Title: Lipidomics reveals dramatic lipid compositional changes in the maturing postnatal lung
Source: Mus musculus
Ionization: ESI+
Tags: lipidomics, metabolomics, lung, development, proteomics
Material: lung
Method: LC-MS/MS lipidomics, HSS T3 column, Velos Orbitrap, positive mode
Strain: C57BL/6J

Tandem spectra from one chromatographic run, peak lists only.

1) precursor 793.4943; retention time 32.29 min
311.3271 23; 337.2388 100; 359.2467 75; 565.4319 9; 606.2697 10; 607.6109 14; 608.6125 27; 621.5323 52; 622.5876 10; 639.7034 9; 652.6117 37; 695.5779 20; 701.5143 9; 733.6417 11; 735.5480 14; 757.4996 16; 775.5175 93; 776.5021 24

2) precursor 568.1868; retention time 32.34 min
104.1064 45; 105.1095 9; 119.0818 4; 119.0887 4; 129.1560 4; 174.1116 4; 184.0721 100; 185.0758 23; 186.0764 6; 213.1509 5; 233.8928 4; 241.8642 4; 338.0423 4; 364.1032 5; 415.2545 4; 527.4565 4; 549.4044 8; 550.4092 7

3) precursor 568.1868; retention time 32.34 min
184.0519 10; 371.0839 38; 503.1900 4; 519.1157 100; 549.4339 32; 550.3826 22; 551.3865 4

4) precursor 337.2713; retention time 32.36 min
95.1022 18; 107.0381 14; 119.1477 13; 123.1037 17; 137.1105 16; 147.1419 22; 149.1567 16; 161.1250 15; 163.1339 17; 175.1462 19; 245.2908 32; 263.1979 49; 277.0239 23; 301.3395 13; 305.2340 100; 306.1928 15; 319.2971 74; 320.2477 49

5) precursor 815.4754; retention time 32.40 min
120.9654 10; 184.0721 100; 185.0756 4; 337.2715 16; 359.2549 10; 381.2374 11; 457.2296 8; 479.2133 9

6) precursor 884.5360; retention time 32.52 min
472.5465 9; 509.2713 9; 512.3246 11; 669.5995 10; 680.5079 10; 683.3756 11; 699.6180 34; 744.4769 10; 797.5474 78; 798.4382 16; 800.2290 12; 808.5675 17; 810.4548 20; 827.8599 14; 835.5488 10; 848.5853 100; 866.4314 81; 867.7122 10

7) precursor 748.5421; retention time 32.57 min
183.9946 100; 364.2745 12; 385.2321 6; 496.3834 4; 730.5492 29

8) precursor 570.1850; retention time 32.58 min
233.1872 7; 283.2010 8; 285.1461 37; 286.2487 27; 311.2773 9; 371.2333 11; 372.1411 10; 373.1637 10; 413.6969 7; 507.5251 12; 510.2849 17; 512.4602 11; 521.1074 100; 525.4474 18; 526.1991 7; 551.5578 17; 552.4091 35; 553.4622 62

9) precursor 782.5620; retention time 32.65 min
183.9617 100; 496.3143 3; 544.3690 28; 599.5188 6; 641.4693 21; 722.7051 5; 723.4913 42; 724.5654 5; 764.4727 10; 765.5090 3

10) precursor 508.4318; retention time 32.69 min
241.1448 2; 269.1809 3; 283.1454 3; 295.1916 3; 307.1933 2; 309.2348 2; 323.1390 2; 337.1812 4; 347.3416 3; 351.3149 3; 445.3809 7; 448.3511 3; 449.3603 5; 450.2480 6; 463.3842 10; 490.3690 12; 491.2939 9; 508.4359 100

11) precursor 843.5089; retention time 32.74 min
184.0350 60; 359.1849 27; 361.3411 10; 387.4071 19; 576.4652 9; 597.4774 11; 658.4940 72; 671.4741 33; 702.5706 9; 745.5934 14; 767.7036 8; 769.3270 12; 780.3905 10; 783.5332 19; 784.6188 13; 785.5077 9; 807.4626 13; 825.5203 100

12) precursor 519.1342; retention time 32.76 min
195.0565 4; 210.1751 5; 281.0163 53; 313.3112 11; 341.1699 3; 445.2337 3; 458.3318 7; 459.3007 8; 460.2727 6; 461.3519 6; 474.3229 8; 476.3996 4; 487.4237 6; 500.5326 6; 501.3808 27; 503.0175 100; 503.7229 7

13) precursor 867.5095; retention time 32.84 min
311.2299 8; 385.1838 100; 479.2877 5; 482.2589 7; 483.2627 14; 505.2080 6; 506.1698 8; 507.2921 6; 621.5742 6; 682.6543 15; 695.5127 16; 713.5402 5; 769.5529 5; 782.6776 7; 808.4832 14; 811.6029 5; 849.5270 49; 850.4403 6

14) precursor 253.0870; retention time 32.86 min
138.0464 31; 139.0392 4; 156.1469 4; 178.1580 18; 193.0154 7; 194.0318 5; 195.0567 14; 196.0957 59; 197.0804 4; 211.0334 18; 217.0624 10; 221.2255 4; 235.1517 100; 236.1365 35

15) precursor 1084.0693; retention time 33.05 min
481.3075 5; 547.1956 6; 575.1009 38; 603.0167 100; 681.1622 9; 711.6295 5; 742.4633 6; 887.5863 9; 911.5449 6; 965.8296 5; 997.3356 7; 999.3923 10; 1044.9261 7; 1048.9946 5; 1051.4081 8; 1064.7468 8; 1066.4028 10; 1067.1678 35

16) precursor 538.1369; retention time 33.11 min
281.0921 8; 282.0120 5; 282.9801 11; 298.2654 4; 477.3363 5; 505.0092 42; 519.5139 5; 521.0025 100

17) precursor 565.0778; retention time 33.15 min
104.1064 100; 116.9669 10; 124.9988 3; 128.9527 4; 184.0718 29; 195.0345 75; 268.9483 4; 329.0059 9; 333.8135 3; 371.0504 8; 400.4705 3

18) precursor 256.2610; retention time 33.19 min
108.9266 10; 115.1037 12; 121.0784 12; 122.1096 15; 136.9726 11; 139.0260 11; 156.1961 12; 193.1140 11; 196.0950 52; 198.2152 26; 203.1448 37; 210.0242 8; 212.1884 11; 221.1443 66; 229.1163 11; 238.1872 84; 239.1811 100; 240.1912 8

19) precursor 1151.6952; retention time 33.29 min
524.0154 26; 627.4569 26; 628.3273 32; 749.4695 26; 756.4701 70; 770.8823 34; 865.1978 63; 889.3643 30; 986.8411 49; 998.7028 34; 1077.7836 80; 1091.7626 40; 1099.2034 53; 1107.7612 40; 1109.8795 33; 1120.5841 53; 1133.5481 100; 1134.5956 47

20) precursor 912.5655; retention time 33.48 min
91.0537 5; 93.0693 4; 119.0848 5; 124.9366 7; 131.0845 4; 145.1000 5; 176.9907 10; 184.0716 8; 373.2082 5; 374.2104 5; 385.2706 68; 509.1996 100; 510.2033 75; 527.2095 47; 528.2123 37; 583.2344 5; 584.2390 5; 838.4274 27

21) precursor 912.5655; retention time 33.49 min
385.2139 100; 509.1712 16; 510.1736 15; 528.3270 3; 838.3884 4; 849.5475 4; 867.4823 7

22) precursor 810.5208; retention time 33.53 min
183.9879 100; 184.7929 5; 208.0154 5; 449.1741 4; 532.3469 4; 625.4932 74; 627.7185 9; 639.4639 5; 669.5256 18; 677.7507 4; 688.3622 5; 736.4346 6; 750.5768 8; 751.6471 53; 752.5515 6; 767.5308 5; 792.4368 20; 793.5116 10

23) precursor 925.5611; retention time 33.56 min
287.0352 7; 385.3229 6; 509.1456 3; 523.2452 12; 541.2556 100; 565.2478 3; 726.6874 3; 740.6409 4; 864.4840 3; 907.4918 45; 908.6398 9; 925.5710 14

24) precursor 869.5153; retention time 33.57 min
294.2742 9; 385.1982 58; 386.2928 100; 387.2025 43; 483.3007 8; 484.2618 12; 485.3144 11; 505.1993 7; 684.6127 48; 695.5308 11; 696.7091 10; 697.5754 56; 739.5006 11; 771.6013 23; 809.3647 10; 810.6238 10; 813.5320 8; 851.4801 93

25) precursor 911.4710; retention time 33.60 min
509.2114 100; 510.2104 25; 527.2087 8; 837.4534 13; 893.5850 3

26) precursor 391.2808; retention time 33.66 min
113.0643 34; 148.9886 100; 166.9972 21; 247.1071 4; 261.0513 25; 275.0308 4; 279.0812 94; 279.7032 5; 289.2261 3; 373.3482 5

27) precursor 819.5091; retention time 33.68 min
95.0851 4; 184.0718 100; 185.0753 9; 293.2241 5; 311.2351 9; 337.2713 42; 367.2637 3; 385.2701 15; 483.2448 3; 573.4622 3; 636.4609 3; 647.4960 9; 819.5117 14

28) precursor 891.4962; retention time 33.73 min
385.3113 3; 407.2379 16; 408.2072 10; 409.2242 7; 487.3439 3; 488.1988 7; 489.1876 10; 505.2001 100; 506.1737 96; 507.2136 87; 706.5754 4; 831.3439 5; 835.4707 4; 873.5146 36; 874.7159 4

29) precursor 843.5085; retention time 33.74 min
120.9653 16; 184.0721 100; 185.0760 6; 311.2352 7; 337.2721 9; 338.2751 13; 361.2715 9; 385.2704 17; 386.2740 11; 387.2763 6; 407.2539 7; 408.2567 12; 409.2596 6; 458.2337 6; 506.2263 10; 507.2387 10; 671.4977 12; 843.5099 28

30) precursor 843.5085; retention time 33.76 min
184.0070 10; 361.3404 44; 385.2213 51; 457.3076 31; 458.2415 35; 459.2339 21; 489.2960 10; 505.2668 29; 506.3378 69; 507.2409 54; 658.6572 29; 671.5964 48; 689.6393 9; 745.6495 10; 769.5632 10; 825.6259 100; 826.6627 13; 843.5044 15

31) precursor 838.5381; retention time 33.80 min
184.0280 21; 385.2504 4; 653.5258 39; 779.6030 7; 820.6024 100

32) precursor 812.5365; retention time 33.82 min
183.9953 23; 595.6122 6; 627.4984 100; 671.5990 3; 753.5236 3; 794.6691 9

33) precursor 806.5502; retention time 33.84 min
184.0426 5; 603.5647 15; 621.5520 100; 665.6118 6; 747.5306 3; 788.5293 10

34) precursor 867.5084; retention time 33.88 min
383.4216 10; 385.2332 84; 387.2231 10; 409.3497 10; 465.2267 12; 481.1898 55; 482.2312 54; 483.3088 33; 505.2093 46; 506.2682 67; 507.2816 97; 682.6575 39; 695.4713 21; 780.4307 11; 782.6843 11; 808.5251 10; 831.5730 9; 849.4496 100

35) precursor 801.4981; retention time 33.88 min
155.0089 5; 184.0718 100; 185.0751 9; 293.2245 4; 311.2346 8; 337.2713 27; 385.2696 8; 573.4628 5; 727.4675 4; 801.5002 15

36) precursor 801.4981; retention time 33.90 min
184.0606 12; 293.2365 6; 311.2760 9; 337.2627 59; 385.2169 37; 465.1530 13; 573.5668 6; 642.4829 7; 647.6108 8; 660.5703 9; 677.6265 6; 709.4673 12; 727.4644 22; 742.7163 6; 743.5581 5; 745.4712 7; 783.4646 100; 784.4541 5

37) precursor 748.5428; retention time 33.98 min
184.0086 100; 184.8683 4; 364.3539 24; 385.2710 8; 496.3423 7; 607.5526 4; 650.5620 6; 730.5767 56; 731.5647 5

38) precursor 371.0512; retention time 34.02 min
129.0643 4; 147.0163 6; 194.9676 19; 203.1693 3; 241.1208 5; 259.1093 23; 260.2255 6; 294.9333 8; 310.9684 8; 328.9519 63; 329.8236 3; 353.0838 20; 355.0334 100

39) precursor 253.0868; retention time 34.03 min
98.1332 3; 138.1135 30; 178.0890 15; 193.0251 6; 194.1809 5; 195.0040 7; 196.0606 78; 211.0895 20; 217.1831 6; 235.1204 100; 236.1413 32

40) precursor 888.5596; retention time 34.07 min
351.1378 4; 361.1653 25; 385.2237 32; 407.2484 4; 485.2601 5; 486.2492 7; 487.1701 24; 505.2094 100; 509.2455 4; 510.2198 8; 511.2323 4; 703.6655 6; 801.5715 4; 825.5382 5; 829.4597 4; 843.6626 5; 870.5480 10; 871.5687 28

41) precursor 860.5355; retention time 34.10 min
505.3080 17; 509.3037 5; 531.0951 5; 575.2507 5; 650.2174 7; 653.6483 6; 665.5565 5; 668.7689 7; 675.6079 53; 677.6047 22; 708.0712 6; 773.5881 26; 784.4691 7; 787.4910 5; 801.5254 100; 808.7919 5; 817.7463 20; 842.6635 62

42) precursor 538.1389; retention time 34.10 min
104.1064 100; 143.9177 4; 149.0440 31; 151.0408 9; 167.0537 9; 184.0720 44; 191.8525 4; 223.0613 15; 225.0401 8; 281.0489 20; 283.0457 14; 299.0593 42; 300.0601 13; 301.0568 40; 346.9707 10; 361.0225 6; 416.0356 4; 417.0315 22

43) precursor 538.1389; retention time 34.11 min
280.9431 16; 281.9600 3; 283.0724 9; 297.0632 4; 299.0065 6; 505.0193 24; 520.4210 36; 521.0989 100; 521.8775 5

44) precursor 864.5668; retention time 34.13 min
337.2054 100; 359.2783 7; 361.3010 23; 363.2651 8; 385.2247 90; 461.2332 6; 462.2368 9; 481.1985 6; 505.3069 9; 509.2413 15; 510.1624 28; 647.5197 6; 679.6512 10; 790.5022 14; 801.4796 13; 819.5923 16; 846.5076 9; 847.5197 5

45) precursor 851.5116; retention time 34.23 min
184.1189 23; 293.2464 15; 311.2695 12; 313.2144 13; 385.2961 63; 386.2409 31; 387.2346 77; 465.3106 10; 578.5161 11; 623.5259 11; 666.5117 38; 697.6107 11; 763.5532 11; 764.5255 42; 777.5585 39; 792.5986 22; 795.3644 10; 833.6095 100

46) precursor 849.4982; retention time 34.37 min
91.0535 3; 109.0336 3; 159.1137 5; 184.0718 100; 185.0755 15; 209.1310 4; 211.1510 3; 227.1773 4; 286.9857 4; 300.8384 3; 311.2328 12; 366.8260 4; 385.2724 16; 586.4683 3; 849.5082 14

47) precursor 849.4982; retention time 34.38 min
184.0153 13; 311.1459 14; 385.2676 79; 509.2902 9; 634.4949 9; 662.6246 11; 664.6099 20; 695.6052 10; 709.4457 10; 757.3729 14; 762.4364 11; 763.8752 18; 790.5480 21; 791.5634 9; 806.8969 11; 813.3507 9; 831.6002 100; 834.1409 11

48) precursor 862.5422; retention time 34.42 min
461.1885 44; 483.1956 5; 485.2581 29; 509.1656 100; 527.2275 9; 645.4663 9; 677.6202 26; 715.4814 6; 721.5391 7; 771.5707 13; 775.6163 14; 788.5632 7; 789.4792 14; 802.3641 6; 803.5320 17; 804.6797 5; 844.6309 14; 845.5254 14

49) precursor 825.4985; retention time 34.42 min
184.0720 100; 185.0754 12; 825.4998 10

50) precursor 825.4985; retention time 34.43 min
184.0500 74; 185.0988 9; 269.2268 9; 287.2360 6; 311.2355 13; 361.2667 58; 363.3014 5; 385.2792 61; 465.3094 12; 497.3798 9; 579.5291 8; 597.6495 9; 671.5981 22; 733.5350 18; 740.4733 5; 751.5286 32; 766.3423 5; 807.5237 100

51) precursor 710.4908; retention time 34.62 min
184.0645 27; 186.1527 13; 227.2031 15; 320.2815 21; 359.1588 11; 373.2149 12; 483.3262 11; 525.5378 20; 538.2999 11; 543.7104 10; 569.7113 30; 574.5063 34; 612.8118 27; 650.4698 15; 652.5253 46; 665.4915 37; 692.5125 100; 693.5292 25

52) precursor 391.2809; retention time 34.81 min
71.1015 12; 113.0729 29; 148.9504 88; 166.9534 20; 261.1524 14; 279.0964 100; 373.2225 5

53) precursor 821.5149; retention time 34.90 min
183.9631 91; 337.2009 51; 338.2825 63; 339.3577 34; 385.1937 29; 386.2632 35; 387.2466 29; 496.3938 41; 636.6382 30; 638.4966 27; 649.5289 48; 723.6772 23; 737.5210 17; 761.5404 21; 762.4285 81; 763.5300 37; 803.5272 100; 804.5312 24

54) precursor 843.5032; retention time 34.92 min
183.9774 9; 407.2823 6; 408.3604 10; 441.2914 5; 457.2495 27; 458.1967 36; 459.1738 28; 483.2909 6; 488.2478 6; 489.2500 14; 505.2361 47; 506.2401 100; 507.2243 72; 658.5798 13; 769.4023 5; 784.5834 9; 787.4869 6; 825.4843 67

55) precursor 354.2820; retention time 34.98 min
103.0445 100; 175.0251 70; 267.0178 3; 336.2473 8; 337.1978 40

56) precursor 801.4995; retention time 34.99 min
155.0094 5; 184.0720 100; 185.0755 11; 293.2240 4; 311.2346 7; 337.2716 20; 385.2711 7; 573.4630 3; 801.4996 10

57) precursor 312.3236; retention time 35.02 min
95.0888 11; 164.1982 13; 168.0688 11; 234.1354 29; 236.2739 10; 238.1712 22; 240.1330 9; 252.1367 44; 253.1464 28; 256.2325 10; 257.2412 21; 263.2171 9; 267.1490 28; 270.1223 10; 277.1565 21; 280.2756 19; 294.1324 100; 295.1133 89

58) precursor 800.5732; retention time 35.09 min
183.9793 100; 337.2558 7; 385.2836 12; 463.3240 3; 465.3790 5; 555.5084 3; 573.5337 4; 615.5486 4; 647.6300 7; 659.5225 6; 709.5710 6; 727.7094 4; 737.4009 4; 740.5173 4; 741.5374 10; 742.3842 4; 782.5717 76; 783.6149 18

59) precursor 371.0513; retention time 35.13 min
128.9936 7; 146.9829 5; 194.9536 30; 237.0114 3; 241.1295 7; 259.1262 22; 267.0433 3; 268.8898 7; 294.9501 13; 311.0627 9; 313.1302 4; 328.9124 100; 329.8116 4; 353.1355 28; 355.0466 54

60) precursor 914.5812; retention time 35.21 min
385.2504 79; 386.0849 3; 387.2458 100; 509.2836 13; 510.2075 13; 511.3336 11; 512.3168 12; 528.3728 5; 530.3442 4; 697.6316 4; 840.5496 9; 851.5614 6; 869.6625 10; 896.5819 5
